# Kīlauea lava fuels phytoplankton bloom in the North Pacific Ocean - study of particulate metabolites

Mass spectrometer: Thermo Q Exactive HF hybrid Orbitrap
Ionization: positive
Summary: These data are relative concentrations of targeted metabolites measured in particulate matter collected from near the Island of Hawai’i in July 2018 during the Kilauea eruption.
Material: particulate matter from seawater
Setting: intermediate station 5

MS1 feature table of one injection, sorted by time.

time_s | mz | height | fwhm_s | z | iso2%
95 | 121.0650 | 3.6e4 | 6 | - | -
95 | 130.9665 | 3.3e5 | 159 | - | -
95 | 98.0140 | 7.1e4 | 8 | - | -
95 | 113.0964 | 4.7e4 | 7 | - | -
95 | 101.0965 | 3.9e4 | 113 | - | -
96 | 111.5221 | 5.8e4 | 3 | - | -
96 | 167.1067 | 8.8e4 | 25 | - | -
96 | 211.0616 | 5.2e4 | 78 | - | -
96 | 200.9912 | 6.7e4 | 4 | - | -
97 | 167.0703 | 4.7e4 | 3 | - | -
97 | 331.0729 | 3.5e4 | 5 | - | -
97 | 163.0423 | 1.7e5 | 4 | - | -
97 | 258.0973 | 5.8e4 | 3 | - | -
97 | 111.5218 | 5.7e4 | 3 | - | -
97 | 179.0637 | 3.9e4 | 87 | - | -
97 | 182.1176 | 9.1e4 | 3 | - | -
97 | 126.0055 | 4.1e4 | 2 | - | -
98 | 225.1233 | 3.4e5 | 3 | 1 | -
98 | 231.1703 | 1.5e5 | 4 | - | -
98 | 216.0490 | 8.3e4 | 3 | - | -
98 | 220.0507 | 6.9e4 | 56 | - | -
98 | 265.1159 | 6.8e4 | 3 | - | -
98 | 321.1311 | 4.4e4 | 3 | - | -
98 | 317.0910 | 4.2e4 | 22 | - | -
98 | 149.9561 | 3.9e4 | 5 | - | -
98 | 164.1070 | 3.5e4 | 2 | - | -
98 | 328.2330 | 3.9e5 | 3 | 1 | -
98 | 133.9681 | 1.2e5 | 187 | - | -
98 | 298.1108 | 1.1e5 | 3 | - | -
99 | 298.0420 | 4.6e4 | 13 | - | -
99 | 360.2228 | 4.2e4 | 4 | - | -
99 | 130.0863 | 4.0e4 | 104 | - | -
99 | 214.1151 | 5.7e4 | 27 | - | -
99 | 94.0059 | 4.1e4 | 8 | - | -
99 | 159.5597 | 3.5e4 | 5 | - | -
99 | 126.0414 | 3.5e4 | 18 | - | -
100 | 94.5467 | 1.8e5 | 13 | - | -
100 | 294.1448 | 1.1e5 | 3 | - | -
100 | 204.9668 | 8.0e4 | 147 | - | -
100 | 346.1861 | 5.1e4 | 3 | - | -
100 | 172.9962 | 4.3e4 | 5 | - | -
100 | 196.5497 | 3.8e4 | 7 | - | -
100 | 146.9613 | 1.5e5 | 148 | - | -
100 | 237.1233 | 1.2e5 | 3 | - | -
100 | 200.9911 | 6.4e4 | 6 | - | -
100 | 191.9266 | 3.9e4 | 12 | - | -
100 | 135.9454 | 3.7e4 | 12 | - | -
101 | 210.0583 | 4.0e5 | 274 | - | -
101 | 314.1809 | 1.8e5 | 3 | - | -
101 | 141.9835 | 1.3e5 | 43 | - | -
101 | 265.1485 | 1.2e5 | 3 | - | -
101 | 297.1544 | 5.9e4 | 3 | - | -
101 | 186.9562 | 5.0e5 | 191 | - | -
101 | 319.1363 | 1.5e5 | 3 | - | -
101 | 342.2122 | 6.3e4 | 2 | - | -
101 | 111.0920 | 4.2e4 | 2 | - | -
101 | 102.0918 | 7.4e5 | 5 | 1 | -
101 | 128.9509 | 5.3e5 | 222 | - | -
101 | 267.1339 | 6.3e4 | 3 | - | -
101 | 156.1020 | 3.9e4 | 5 | - | -
102 | 302.1962 | 1.4e5 | 3 | - | -
102 | 114.4976 | 3.6e4 | 11 | - | -
102 | 293.8548 | 3.4e4 | 31 | - | -
102 | 196.1155 | 1.2e5 | 2 | - | -
102 | 197.1215 | 7.5e4 | 1 | - | -
102 | 272.9615 | 3.7e4 | 7 | - | -
102 | 170.0270 | 8.2e4 | 190 | - | -
103 | 135.0966 | 7.8e4 | 2 | - | -
103 | 195.1098 | 2.6e5 | 3 | - | -
103 | 196.1160 | 2.4e5 | 2 | - | -
103 | 197.1223 | 1.2e5 | 2 | - | -
103 | 136.0758 | 9.0e4 | 4 | - | -
103 | 137.0820 | 5.7e4 | 2 | - | -
103 | 214.9001 | 5.0e4 | 4 | - | -
103 | 142.0863 | 3.4e4 | 3 | - | -
103 | 150.0883 | 4.9e4 | 2 | - | -
103 | 128.0707 | 3.8e4 | 8 | - | -
104 | 114.9718 | 2.5e5 | 155 | - | -
104 | 245.1359 | 4.1e4 | 4 | - | -
104 | 94.5464 | 1.8e5 | 10 | - | -
104 | 111.5221 | 7.7e4 | 6 | - | -
104 | 315.1187 | 4.8e4 | 2 | - | -
104 | 135.0805 | 3.4e4 | 108 | - | -
105 | 172.9962 | 4.3e4 | 3 | - | -
105 | 238.0674 | 3.5e4 | 5 | - | -
105 | 165.0458 | 3.4e4 | 7 | - | -
105 | 228.0688 | 3.8e5 | 288 | - | -
105 | 281.1496 | 7.2e4 | 4 | - | -
105 | 149.9561 | 3.7e4 | 17 | - | -
105 | 167.0701 | 3.5e4 | 6 | - | -
105 | 328.1602 | 3.4e4 | 2 | - | -
106 | 99.0141 | 9.8e4 | 17 | - | -
106 | 111.5220 | 7.3e4 | 2 | - | -
106 | 107.0495 | 3.6e4 | 17 | - | -
106 | 114.0736 | 8.5e5 | 3 | 1 | -
106 | 180.5747 | 5.7e4 | 5 | - | -
106 | 193.1435 | 4.7e4 | 5 | - | -
106 | 181.1223 | 4.1e4 | 55 | - | -
106 | 230.1399 | 3.6e4 | 4 | - | -
106 | 215.1253 | 2.9e5 | 6 | 1 | -
